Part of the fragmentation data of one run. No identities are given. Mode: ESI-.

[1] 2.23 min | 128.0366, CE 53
91.990 100
128.037 41
58.972 14
85.088 13

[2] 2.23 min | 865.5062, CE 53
865.505 100
78.959 62
91.991 39
780.130 9
782.511 9
287.762 9
117.040 8

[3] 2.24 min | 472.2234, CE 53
472.224 100
88.041 82
91.993 79
195.034 30
229.971 24
167.804 22
58.029 17

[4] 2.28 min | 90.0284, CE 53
90.028 100
73.059 7
85.932 6
81.088 6

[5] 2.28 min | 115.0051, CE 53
71.014 100
115.005 70
91.993 18
77.109 18
73.965 17

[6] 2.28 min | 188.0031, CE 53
79.958 100
108.047 93
107.039 31
188.004 10
78.893 8
170.196 8
110.855 6

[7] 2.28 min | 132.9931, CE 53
68.996 100
91.990 34
71.014 20
130.978 11
107.007 11

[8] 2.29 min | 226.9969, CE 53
91.991 100
192.839 25
158.157 24
220.943 23
74.000 23
113.920 23
77.969 23

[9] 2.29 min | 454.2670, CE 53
200.141 100
454.267 96
74.025 92
101.073 46
368.297 43
436.983 41
73.947 37
79.958 35
258.899 33
68.883 30

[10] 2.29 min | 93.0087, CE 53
93.010 100
65.015 58
80.761 31
63.288 25
57.780 24
62.017 23

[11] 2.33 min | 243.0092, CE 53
82.947 100
64.959 49
144.698 48
108.396 48
134.244 46
110.941 43
79.848 43
55.802 43
108.501 42
85.339 41

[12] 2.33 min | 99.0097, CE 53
91.992 100
71.014 45
85.044 42
52.018 41

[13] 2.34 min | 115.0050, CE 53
91.990 100
72.018 56
74.025 26
104.879 13
110.870 12
101.139 12
57.941 10

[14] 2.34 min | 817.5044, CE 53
78.959 100
817.505 91
279.233 22
536.318 5
596.549 5
293.250 5
181.035 4
118.936 4
59.014 4

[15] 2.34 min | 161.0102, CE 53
115.005 100
71.014 99
91.992 54
57.034 34

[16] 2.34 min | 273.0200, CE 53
68.996 100
89.025 27
112.987 19
91.990 14
80.100 7
67.012 6
76.973 6
51.955 5

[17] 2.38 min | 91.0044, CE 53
89.238 100
82.963 94
80.757 88

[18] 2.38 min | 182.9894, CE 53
68.996 100
112.987 24

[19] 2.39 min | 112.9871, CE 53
68.996 100
112.987 4

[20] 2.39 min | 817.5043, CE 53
78.959 100
91.993 16
279.233 14
91.987 14
280.237 10
370.289 9
719.302 8
774.784 8
368.671 8
332.818 8

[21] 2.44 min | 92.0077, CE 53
67.105 100
56.970 97
66.412 96
60.672 94
60.761 92

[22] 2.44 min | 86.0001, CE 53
86.000 100
66.889 7
62.121 6
83.750 6
76.739 6
62.709 5

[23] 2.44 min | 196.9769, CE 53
80.966 100
96.961 91
59.014 54
100.013 52
179.970 47
79.958 44
60.017 43
72.018 23
97.961 17
81.965 15

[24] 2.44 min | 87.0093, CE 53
87.009 100
56.847 29

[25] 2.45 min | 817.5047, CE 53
78.959 100
91.991 56
470.309 17
731.472 16
482.993 16
65.030 16
435.850 16
146.026 15

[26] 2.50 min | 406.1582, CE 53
61.988 100
91.991 31
88.041 30
343.162 27
87.057 14
186.126 11
181.780 8
122.958 8

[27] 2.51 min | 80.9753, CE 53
73.838 100
62.333 92
65.500 86
58.592 84

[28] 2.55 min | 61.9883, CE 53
61.988 100

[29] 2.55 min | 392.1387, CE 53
79.958 100
124.009 54
348.151 7
80.966 6
106.982 4
91.991 4

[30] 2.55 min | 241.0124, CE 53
91.992 100
112.989 33
222.819 27
126.116 23
59.014 18

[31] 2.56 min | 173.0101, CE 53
91.994 100
91.987 47
73.283 22
57.824 19
54.166 19
56.497 16

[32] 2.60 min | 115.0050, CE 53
73.030 100
99.010 10

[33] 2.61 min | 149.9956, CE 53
149.996 100
106.006 49
69.618 30
60.196 29
113.680 29
50.634 28
72.659 27
110.116 27
53.652 25

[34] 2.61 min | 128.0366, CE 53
128.037 100
91.992 26
101.008 18
57.976 12

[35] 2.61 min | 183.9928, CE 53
68.996 100
69.999 48
91.990 25
113.991 24
115.852 7

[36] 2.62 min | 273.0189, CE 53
134.039 100
133.031 70
178.028 64
193.051 62
68.996 24
149.062 20
137.026 13
96.961 13
79.958 12
91.992 10

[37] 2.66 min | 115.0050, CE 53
71.014 100
115.005 14
68.996 10
95.907 8
68.992 7

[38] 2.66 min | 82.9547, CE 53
82.955 100
66.959 16

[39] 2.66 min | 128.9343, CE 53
84.944 100
91.990 12
63.915 6

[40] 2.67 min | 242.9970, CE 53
119.052 100
163.042 12
93.035 9
117.036 4
91.991 4

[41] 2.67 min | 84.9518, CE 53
84.952 100
68.956 17
52.961 2
50.927 1
57.994 1

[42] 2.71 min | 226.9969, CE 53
91.992 100
96.961 38
153.853 28
156.834 26
56.086 23

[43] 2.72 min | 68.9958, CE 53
59.627 100
59.326 96
57.468 96
60.056 86
57.778 82
52.641 80
51.843 78
52.635 78

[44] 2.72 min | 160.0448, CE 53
102.052 100
134.664 99
91.990 91
77.869 88

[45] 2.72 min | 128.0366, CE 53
84.944 100
53.455 32

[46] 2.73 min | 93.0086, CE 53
93.010 100
65.015 62
65.998 39
64.007 34

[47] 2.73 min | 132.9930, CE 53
68.996 100
112.987 17
72.993 12

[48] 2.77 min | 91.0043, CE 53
78.327 100
69.071 98
62.424 97
74.013 96

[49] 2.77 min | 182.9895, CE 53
68.996 100
112.987 23

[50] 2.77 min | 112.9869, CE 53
68.996 100
91.991 3
112.987 3

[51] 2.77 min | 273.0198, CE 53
134.039 100
133.031 65
178.028 60
193.051 55
149.062 23
96.961 14
137.026 13
68.996 12
79.958 10
139.042 7

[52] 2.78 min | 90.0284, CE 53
90.029 100
53.281 17
57.427 14
58.285 13

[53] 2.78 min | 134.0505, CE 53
134.050 100
91.993 63
91.987 38
107.038 21
63.975 18

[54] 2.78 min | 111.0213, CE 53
91.000 100
76.099 97
64.572 86

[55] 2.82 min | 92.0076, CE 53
76.686 100
74.677 91
57.316 86
65.955 86
65.249 80

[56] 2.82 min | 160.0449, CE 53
75.801 100
151.790 99
154.978 90
53.695 76
66.452 76
61.385 75
66.673 75
52.094 70

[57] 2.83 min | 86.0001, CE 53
86.000 100
60.879 10
61.044 9

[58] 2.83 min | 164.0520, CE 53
128.037 100
91.992 71
128.708 22
120.317 21
52.596 20
72.717 20
56.624 17

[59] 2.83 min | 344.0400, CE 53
68.996 100
112.987 23
91.991 18
160.046 15
280.218 14
105.131 10
53.905 10

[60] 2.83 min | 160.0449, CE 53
91.992 100
151.371 65
94.969 60
91.374 57
57.382 57
89.898 55
61.390 48

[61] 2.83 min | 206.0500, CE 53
160.045 100
91.991 59
120.926 43
85.060 30

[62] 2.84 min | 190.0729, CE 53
146.047 100
79.958 89
91.992 85
97.311 72
66.481 60
57.308 56

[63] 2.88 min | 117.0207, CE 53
91.990 100
59.014 79
72.993 40
68.094 36
52.927 33

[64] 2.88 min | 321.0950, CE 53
91.993 100
91.988 65
238.105 60
300.304 56
160.046 51
112.853 46
88.050 46
66.963 43
56.013 40

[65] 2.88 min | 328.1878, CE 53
91.991 100
74.025 94
303.684 80
273.206 72
123.954 65
55.904 52

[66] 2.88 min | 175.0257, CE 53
91.991 100
172.330 43
108.872 38
103.328 38
58.099 36

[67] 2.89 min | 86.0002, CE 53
52.328 100
60.600 96
70.080 96
66.525 82
59.429 76

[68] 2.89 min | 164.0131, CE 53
128.037 100
91.992 70
114.153 41
79.090 38

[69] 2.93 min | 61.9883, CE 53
61.988 100

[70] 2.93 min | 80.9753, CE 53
59.803 100
76.795 90
69.920 86
59.378 85

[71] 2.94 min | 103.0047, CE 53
59.014 100
91.991 94
70.985 20
76.462 19
56.520 17

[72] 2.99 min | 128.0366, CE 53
128.037 100
91.990 5
95.880 4
94.080 3

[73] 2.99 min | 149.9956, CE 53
149.996 100
91.990 65
106.006 54
83.922 36
114.060 31
101.137 30

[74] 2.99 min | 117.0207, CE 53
73.030 100
117.021 19
99.010 6
91.992 6
91.878 3

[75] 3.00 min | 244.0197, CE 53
162.057 100
147.034 56
118.031 34
206.047 31
160.041 28
91.991 20
65.961 16
137.144 15
86.981 15

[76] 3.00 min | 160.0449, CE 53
91.993 100
105.222 29
57.417 27
82.650 22
53.883 20

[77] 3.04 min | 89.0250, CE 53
89.025 100
71.014 3
87.009 2

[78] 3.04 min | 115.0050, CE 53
71.014 100
86.690 59
73.277 56
70.812 51
77.913 47
58.871 44

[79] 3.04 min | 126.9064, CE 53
126.907 100
82.947 4
91.992 2
77.071 1
67.026 1
51.924 1
116.918 1

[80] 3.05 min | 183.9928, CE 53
68.996 100
69.999 43
113.990 14
112.987 9
91.990 6
50.977 5

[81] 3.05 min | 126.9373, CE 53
82.947 100
91.992 37
114.102 25

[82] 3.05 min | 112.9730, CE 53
68.996 100
81.954 12
112.973 10

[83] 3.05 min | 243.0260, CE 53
91.991 100
163.061 29
197.542 16
150.424 15
85.650 15
76.411 15
56.475 14
67.930 14
55.376 14
50.679 12

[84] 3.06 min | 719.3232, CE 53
79.958 100
512.270 62
91.993 20
80.966 15
106.982 10
124.009 5
194.993 4

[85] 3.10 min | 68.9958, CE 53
50.431 100
59.254 98

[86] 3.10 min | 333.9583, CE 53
126.906 100
91.988 12
91.994 6
145.062 5
133.984 5

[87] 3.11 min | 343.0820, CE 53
110.977 100
79.958 78
95.953 20
108.108 16
155.905 14
116.906 11

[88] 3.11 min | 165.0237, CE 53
68.996 100
91.991 56
105.055 42
124.892 41
135.945 40

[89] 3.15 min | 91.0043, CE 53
62.197 100
83.352 94
74.301 87

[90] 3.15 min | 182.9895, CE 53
68.996 100
112.987 25

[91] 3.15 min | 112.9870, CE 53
68.996 100
81.954 18
97.949 5
81.962 3

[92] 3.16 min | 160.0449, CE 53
91.990 100
82.714 32
106.246 28
52.380 24
60.808 22

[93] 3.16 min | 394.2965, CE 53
91.991 100
332.007 52
322.188 51
270.729 49
66.970 49

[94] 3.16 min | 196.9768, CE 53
196.977 100
59.014 58
96.961 53
80.966 28
99.010 25
79.958 22

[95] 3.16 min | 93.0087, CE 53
93.011 100
65.015 88
65.999 43
83.006 31

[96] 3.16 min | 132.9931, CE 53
68.996 100
112.987 18
91.989 17
91.993 12
78.923 8

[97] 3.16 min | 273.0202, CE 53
68.996 100
91.991 51
50.930 23
55.064 22

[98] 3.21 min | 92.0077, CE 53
75.615 100
60.078 88

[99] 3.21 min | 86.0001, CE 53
86.000 100
77.828 12
61.701 11
57.410 10

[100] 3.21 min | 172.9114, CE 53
126.907 100
91.993 48
107.081 18
79.091 14

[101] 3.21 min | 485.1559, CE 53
79.958 100
110.977 95
91.990 23
95.953 16
96.961 14
91.995 11
382.024 10
114.140 9

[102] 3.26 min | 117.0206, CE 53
91.990 100
72.993 52
64.925 52
107.916 46
79.014 43

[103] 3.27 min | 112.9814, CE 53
68.996 100
81.954 67
97.949 12
112.981 10
81.962 10
82.961 4
79.958 3
97.958 3

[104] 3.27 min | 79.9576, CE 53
79.958 100
57.093 61
50.702 48

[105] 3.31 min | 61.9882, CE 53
61.988 100

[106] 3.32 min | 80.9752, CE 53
60.524 100
52.169 78
55.371 74
58.527 73
67.797 69

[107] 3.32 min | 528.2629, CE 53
79.958 100
528.264 76
124.009 38
80.966 31
91.993 10
106.982 6
96.961 5
169.795 4

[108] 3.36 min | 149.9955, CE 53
149.996 100
129.751 35
56.349 33
53.893 32
53.480 30

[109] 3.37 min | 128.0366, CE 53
128.037 100
91.992 52
75.030 12
74.667 11
56.632 10

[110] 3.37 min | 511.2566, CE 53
79.958 100
511.256 57
80.966 13
106.982 10
124.009 5

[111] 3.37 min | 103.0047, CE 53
59.014 100
91.991 32
61.988 12
77.502 8
63.811 8
53.124 7
59.738 7
71.119 7
56.638 7
55.115 7

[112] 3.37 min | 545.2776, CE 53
96.961 100
545.279 59
79.958 50
80.966 4
499.410 4

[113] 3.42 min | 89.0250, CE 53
89.025 100
71.014 3
87.009 1
60.085 1

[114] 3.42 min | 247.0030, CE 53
109.018 100
91.990 33
167.048 28
124.042 17
179.091 10
96.961 9

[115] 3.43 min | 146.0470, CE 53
74.025 100
98.026 32
75.427 17
65.826 17
53.279 14

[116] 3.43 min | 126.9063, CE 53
126.907 100
82.947 32
91.991 10
73.101 7

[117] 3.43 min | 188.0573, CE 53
129.021 100
99.010 96
91.992 42
68.998 42
129.040 33
59.014 32
174.019 31
167.823 28

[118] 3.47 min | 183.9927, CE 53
68.996 100
69.999 53
113.991 24
112.987 15
91.991 8
57.972 7
62.078 5

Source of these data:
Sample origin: Mus musculus
Acquired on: Thermo Q Exactive Orbitrap
Preparation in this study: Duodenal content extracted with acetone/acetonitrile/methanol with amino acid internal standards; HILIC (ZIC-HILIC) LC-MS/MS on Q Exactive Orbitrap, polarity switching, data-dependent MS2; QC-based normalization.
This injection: time: 4 h after injection; material: duodenum intestinal content; treatment: vehicle (saline); chromatography: HILIC; Merck SeQuant ZIC-HILIC (150 x 2.1 mm, 5 µm); sample source: Intestinal content
Title: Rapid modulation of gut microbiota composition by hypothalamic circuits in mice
